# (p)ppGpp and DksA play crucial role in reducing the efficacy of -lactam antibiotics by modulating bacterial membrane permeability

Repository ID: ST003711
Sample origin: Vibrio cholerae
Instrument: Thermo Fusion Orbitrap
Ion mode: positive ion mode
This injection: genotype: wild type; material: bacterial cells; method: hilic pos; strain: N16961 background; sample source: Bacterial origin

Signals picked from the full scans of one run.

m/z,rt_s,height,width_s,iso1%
380.707,1224,7.8e3,73,-
558.585,1224,7.3e3,48,-
168.862,1226,2.3e4,812,-
392.658,1226,1.3e4,92,-
390.660,1226,1.2e4,87,-
833.241,1226,9.0e3,37,-
263.249,1226,6.3e3,28,-
450.616,1228,8.8e3,92,-
327.772,1228,6.4e3,37,-
95.061,1228,6.3e3,28,-
536.604,1229,8.0e3,59,-
282.279,1229,6.4e3,21,-
136.112,1229,6.4e3,39,-
268.238,1231,1.5e4,14,-
448.619,1231,7.8e3,36,-
249.196,1231,7.3e3,16,-
334.112,1233,1.9e4,14,-
378.681,1233,1.1e4,107,-
386.694,1233,9.5e3,96,-
460.626,1233,9.5e3,85,-
570.535,1233,7.5e3,46,-
394.655,1235,7.5e3,32,-
388.732,1235,6.9e3,12,-
254.223,1237,3.0e4,16,-
318.725,1237,3.0e4,119,-
247.181,1237,2.1e4,14,-
213.207,1237,7.8e3,78,-
382.670,1238,7.0e3,30,-
658.510,1238,6.2e3,34,-
227.212,1240,7.9e3,11,-
302.751,1242,2.3e4,103,-
276.196,1242,7.0e3,27,-
113.071,1242,6.3e3,30,-
171.138,1242,5.9e3,16,-
240.207,1244,2.7e4,21,-
213.196,1244,1.6e4,20,-
368.242,1244,6.2e3,21,-
209.201,1245,9.1e3,12,-
343.746,1245,7.3e3,66,-
269.100,1245,6.3e3,32,-
512.416,1245,6.2e3,14,-
110.071,1245,6.0e3,25,-
376.684,1247,1.7e4,103,-
432.238,1249,1.3e4,14,-
473.265,1249,9.2e3,28,-
453.168,1249,6.0e3,16,-
226.191,1251,5.3e4,28,15
155.118,1251,6.6e3,53,-
157.170,1251,6.5e3,20,-
132.066,1251,6.3e3,21,-
199.206,1253,6.2e3,20,-
212.176,1254,2.4e4,52,-
583.510,1254,6.0e3,16,-
185.165,1256,2.7e4,30,-
334.303,1256,7.3e3,76,-
182.190,1258,1.8e4,16,-
212.118,1258,1.3e4,28,-
512.577,1258,6.8e3,52,-
111.067,1258,6.5e3,32,-
381.217,1260,6.7e3,20,-
122.097,1260,6.6e3,46,-
96.045,1260,6.0e3,34,-
330.949,1260,5.9e3,28,-
206.154,1261,1.2e4,37,-
123.941,1261,6.9e3,64,-
680.398,1261,6.5e3,98,-
567.536,1263,8.4e3,114,-
183.149,1263,6.6e3,21,-
306.300,1263,6.6e3,12,-
403.111,1263,5.9e3,41,-
468.390,1267,6.3e3,18,-
627.492,1267,5.8e3,51,-
663.435,1269,7.9e3,59,-
629.490,1269,6.9e3,105,-
413.217,1269,6.7e3,30,-
510.580,1269,5.9e3,25,-
192.175,1270,1.1e4,39,-
198.160,1270,8.2e3,78,-
388.731,1270,7.6e3,112,-
232.144,1270,7.4e3,30,-
181.170,1270,6.6e3,11,-
703.422,1270,6.0e3,60,-
155.154,1272,1.3e4,30,-
659.440,1272,6.9e3,73,-
719.396,1274,7.7e3,96,-
86.097,1274,7.3e3,23,-
139.148,1276,7.3e3,66,-
246.160,1276,7.3e3,21,-
464.661,1277,7.1e3,66,-
390.729,1277,6.7e3,85,-
376.260,1277,5.9e3,48,-
735.370,1279,6.5e3,69,-
477.630,1279,6.0e3,34,-
721.393,1281,7.4e3,66,-
316.796,1281,6.0e3,34,-
512.564,1281,6.0e3,36,-
372.758,1281,5.8e3,28,-
192.138,1283,2.1e4,43,-
157.134,1285,7.5e3,44,-
118.069,1285,5.9e3,14,-
